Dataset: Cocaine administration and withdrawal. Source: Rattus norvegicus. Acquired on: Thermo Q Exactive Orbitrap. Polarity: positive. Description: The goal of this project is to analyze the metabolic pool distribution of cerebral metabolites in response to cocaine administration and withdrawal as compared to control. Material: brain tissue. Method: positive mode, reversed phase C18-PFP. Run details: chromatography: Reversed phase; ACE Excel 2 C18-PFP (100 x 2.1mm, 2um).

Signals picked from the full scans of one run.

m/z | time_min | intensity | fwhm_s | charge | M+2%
698.2 | 3.22 | 8.9e4 | 2 | - | -
712.7 | 3.22 | 4.3e4 | 4 | - | -
723.4 | 3.22 | 4.2e4 | 5 | - | -
704.2 | 3.22 | 3.9e4 | 2 | - | -
697.9 | 3.22 | 7.4e4 | 3 | 1 | -
582.2 | 3.22 | 6.5e4 | 2 | - | -
941.4 | 3.22 | 6.4e4 | 2 | - | -
776.1 | 3.22 | 5.0e4 | 2 | - | -
604.2 | 3.22 | 3.9e4 | 4 | - | -
816.8 | 3.22 | 3.9e4 | 3 | 1 | -
495.3 | 3.22 | 3.8e4 | 2 | - | -
938.6 | 3.22 | 3.3e4 | 2 | - | -
940.7 | 3.23 | 1.0e5 | 2 | - | -
705.6 | 3.23 | 9.3e4 | 3 | - | -
250.2 | 3.23 | 5.3e4 | 2 | - | -
904.0 | 3.23 | 4.0e4 | 6 | 1 | -
715.7 | 3.23 | 4.0e4 | 2 | - | -
810.0 | 3.23 | 3.5e4 | 6 | - | -
974.4 | 3.23 | 3.1e4 | 9 | - | -
672.2 | 3.23 | 3.0e4 | 3 | - | -
706.0 | 3.24 | 1.4e5 | 3 | - | -
316.2 | 3.24 | 3.4e4 | 2 | - | -
727.3 | 3.24 | 3.3e4 | 3 | - | -
892.5 | 3.25 | 1.3e5 | 3 | 1 | -
315.3 | 3.25 | 5.4e4 | 2 | - | -
550.3 | 3.25 | 3.7e4 | 2 | - | -
144.2 | 3.25 | 3.1e4 | 11 | - | -
995.2 | 3.25 | 1.2e5 | 2 | 1 | -
718.5 | 3.25 | 1.2e5 | 3 | - | -
746.3 | 3.25 | 6.8e4 | 2 | 1 | -
714.2 | 3.25 | 6.5e4 | 3 | 1 | -
969.2 | 3.25 | 4.5e4 | 2 | 1 | -
678.5 | 3.25 | 4.2e4 | 2 | - | -
804.0 | 3.25 | 4.0e4 | 2 | - | -
412.1 | 3.25 | 3.0e4 | 4 | 1 | -
194.2 | 3.26 | 7.7e4 | 3 | - | -
263.3 | 3.26 | 3.2e4 | 3 | - | -
749.2 | 3.26 | 3.1e4 | 4 | - | -
888.7 | 3.27 | 8.9e4 | 3 | - | -
688.7 | 3.27 | 7.8e4 | 2 | 1 | -
187.0 | 3.27 | 6.9e4 | 20 | - | -
622.7 | 3.27 | 5.7e4 | 2 | - | -
177.0 | 3.27 | 4.4e4 | 19 | - | -
743.2 | 3.27 | 3.5e4 | 5 | - | -
998.1 | 3.27 | 3.2e4 | 2 | - | -
248.1 | 3.27 | 5.5e4 | 2 | - | -
667.1 | 3.27 | 4.8e4 | 2 | - | -
213.0 | 3.27 | 4.4e4 | 12 | - | -
296.3 | 3.27 | 3.8e4 | 3 | - | -
207.0 | 3.27 | 3.4e4 | 18 | - | -
295.2 | 3.27 | 3.2e4 | 2 | - | -
677.4 | 3.27 | 3.0e4 | 6 | - | -
901.3 | 3.28 | 8.7e4 | 3 | - | -
861.0 | 3.28 | 6.7e4 | 3 | - | -
731.5 | 3.28 | 5.7e4 | 4 | - | -
291.2 | 3.28 | 4.1e4 | 2 | - | -
831.6 | 3.28 | 3.0e4 | 10 | - | -
731.1 | 3.29 | 7.6e4 | 2 | - | -
275.2 | 3.29 | 3.2e4 | 4 | - | -
639.1 | 3.29 | 1.3e5 | 4 | 1 | 14
621.6 | 3.29 | 1.2e5 | 2 | - | -
732.7 | 3.29 | 9.7e4 | 3 | - | -
303.3 | 3.29 | 5.1e4 | 2 | - | -
787.4 | 3.29 | 3.9e4 | 2 | - | -
744.3 | 3.29 | 3.4e4 | 4 | - | -
764.1 | 3.29 | 3.3e4 | 3 | - | -
338.2 | 3.29 | 3.0e4 | 3 | - | -
218.2 | 3.30 | 7.8e4 | 3 | - | -
762.0 | 3.30 | 4.1e4 | 3 | - | -
880.1 | 3.30 | 3.2e4 | 2 | - | -
918.4 | 3.31 | 8.5e4 | 2 | - | -
811.5 | 3.31 | 4.3e4 | 3 | - | -
832.1 | 3.31 | 4.2e4 | 4 | - | -
661.1 | 3.31 | 3.9e4 | 4 | - | -
649.4 | 3.31 | 3.1e4 | 4 | - | -
918.0 | 3.31 | 9.1e4 | 2 | - | -
769.6 | 3.31 | 5.9e4 | 2 | - | -
866.2 | 3.31 | 4.5e4 | 3 | - | -
231.2 | 3.31 | 3.9e4 | 2 | - | -
462.4 | 3.31 | 3.9e4 | 2 | - | -
914.5 | 3.31 | 3.5e4 | 4 | - | -
197.0 | 3.32 | 9.4e4 | 5 | - | -
797.5 | 3.32 | 5.3e4 | 2 | - | -
278.0 | 3.32 | 4.8e4 | 2 | - | -
761.7 | 3.32 | 4.4e4 | 5 | - | -
141.2 | 3.32 | 4.2e4 | 34 | - | -
881.0 | 3.32 | 4.0e4 | 4 | - | -
753.7 | 3.33 | 1.2e5 | 4 | - | -
782.6 | 3.33 | 8.3e4 | 4 | 1 | -
913.9 | 3.33 | 6.8e4 | 2 | - | -
280.1 | 3.33 | 4.8e4 | 2 | - | -
934.9 | 3.33 | 3.8e4 | 3 | - | -
794.3 | 3.33 | 1.4e5 | 3 | - | -
795.1 | 3.33 | 1.2e5 | 3 | - | -
214.0 | 3.33 | 7.1e4 | 4 | - | -
173.1 | 3.33 | 5.6e4 | 31 | - | -
768.7 | 3.33 | 5.6e4 | 3 | - | -
818.5 | 3.33 | 5.4e4 | 2 | - | -
782.2 | 3.33 | 5.3e4 | 4 | 1 | -
350.2 | 3.33 | 4.2e4 | 2 | - | -
